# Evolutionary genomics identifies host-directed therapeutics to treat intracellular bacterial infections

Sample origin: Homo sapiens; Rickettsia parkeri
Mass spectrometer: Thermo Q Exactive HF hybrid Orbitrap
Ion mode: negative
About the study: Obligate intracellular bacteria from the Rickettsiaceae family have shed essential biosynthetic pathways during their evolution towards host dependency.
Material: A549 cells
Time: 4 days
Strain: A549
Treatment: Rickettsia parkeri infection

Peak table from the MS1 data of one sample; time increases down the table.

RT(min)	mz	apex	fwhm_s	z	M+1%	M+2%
7.70	796.5770	3.4e5	4	1	55	-
7.70	864.6733	2.2e5	3	-	-	-
7.70	1420.2079	2.1e5	5	-	-	-
7.70	669.5801	1.6e6	4	1	43	14
7.70	716.6314	4.5e5	6	1	54	-
7.70	847.6973	3.9e5	4	1	54	-
7.70	864.6119	2.5e5	7	-	-	-
7.71	679.6061	8.4e5	8	1	35	-
7.71	953.7028	3.2e5	5	-	-	-
7.72	882.7074	8.5e5	8	1	63	-
7.72	776.6043	7.6e5	5	-	-	-
7.72	967.7115	5.1e5	4	1	84	24
7.72	642.5609	2.5e5	4	-	-	-
7.72	1421.2114	2.4e5	5	1	55	-
7.72	653.5924	2.3e5	4	-	-	-
7.73	720.6267	9.5e5	4	1	23	-
7.73	981.7281	5.4e5	4	1	59	-
7.73	825.6829	3.2e5	6	-	-	-
7.73	796.6658	2.9e5	6	1	63	-
7.73	1597.2974	2.4e5	8	1	117	-
7.73	888.7167	1.3e6	5	-	-	-
7.73	806.6081	1.1e6	5	1	51	-
7.73	842.6741	1.1e6	5	1	52	-
7.73	1009.7491	8.0e5	11	-	-	-
7.73	666.6050	7.3e5	5	1	43	-
7.73	836.6193	4.0e5	5	1	58	-
7.73	839.6752	2.1e5	6	1	63	-
7.74	750.5873	7.9e5	5	1	38	-
7.74	221.1543	4.4e5	79	-	-	-
7.74	721.6095	4.1e5	6	-	-	-
7.74	652.5884	3.9e5	5	-	-	-
7.74	674.6105	2.7e5	5	-	-	-
7.74	1011.7571	2.4e5	11	-	-	-
7.74	1571.2829	2.1e5	3	1	139	-
7.75	344.1355	5.7e5	32	-	-	-
7.75	708.5446	1.4e6	6	1	41	-
7.75	1032.7578	5.8e5	5	1	82	-
7.76	338.1975	3.0e5	8	-	-	-
7.76	670.5430	2.4e5	4	-	-	-
7.76	244.0645	2.0e5	12	-	-	-
